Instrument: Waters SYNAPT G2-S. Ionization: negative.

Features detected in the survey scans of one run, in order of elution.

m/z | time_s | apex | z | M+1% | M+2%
141.939 | 613 | 4.6e2 | - | - | -
433.333 | 613 | 3.4e2 | - | - | -
270.932 | 613 | 2.9e2 | - | - | -
183.951 | 614 | 6.0e2 | - | - | -
131.036 | 614 | 2.4e2 | - | - | -
422.987 | 614 | 1.7e2 | - | - | -
100.933 | 615 | 8.6e2 | - | - | -
309.172 | 615 | 1.7e2 | - | - | -
269.045 | 615 | 1.6e2 | - | - | -
369.174 | 617 | 2.2e3 | - | - | -
347.186 | 617 | 4.3e2 | - | - | -
435.207 | 617 | 3.5e2 | - | - | -
191.950 | 617 | 3.4e2 | - | - | -
134.036 | 617 | 2.2e2 | - | - | -
862.600 | 617 | 2.1e2 | - | - | -
531.068 | 618 | 2.8e2 | - | - | -
206.968 | 618 | 2.3e2 | - | - | -
170.939 | 618 | 1.9e2 | - | - | -
380.899 | 618 | 1.8e2 | - | - | -
101.934 | 618 | 1.6e2 | - | - | -
184.951 | 619 | 2.2e2 | - | - | -
669.458 | 620 | 6.9e2 | - | - | -
197.950 | 620 | 4.1e2 | - | - | -
353.033 | 620 | 2.0e2 | - | - | -
263.060 | 621 | 3.8e2 | - | - | -
122.034 | 621 | 1.7e2 | - | - | -
555.288 | 621 | 1.6e2 | - | - | -
369.141 | 622 | 3.9e2 | - | - | -
303.161 | 622 | 2.8e2 | - | - | -
836.596 | 623 | 2.1e2 | - | - | -
205.966 | 624 | 9.6e2 | - | - | -
198.946 | 624 | 2.7e2 | - | - | -
125.929 | 625 | 3.9e2 | - | - | -
141.923 | 625 | 3.2e2 | - | - | -
547.017 | 625 | 2.5e2 | - | - | -
595.293 | 625 | 2.5e2 | - | - | -
369.178 | 625 | 2.4e2 | - | - | -
281.977 | 625 | 1.9e2 | - | - | -
437.221 | 626 | 4.4e2 | - | - | -
208.988 | 626 | 2.8e2 | - | - | -
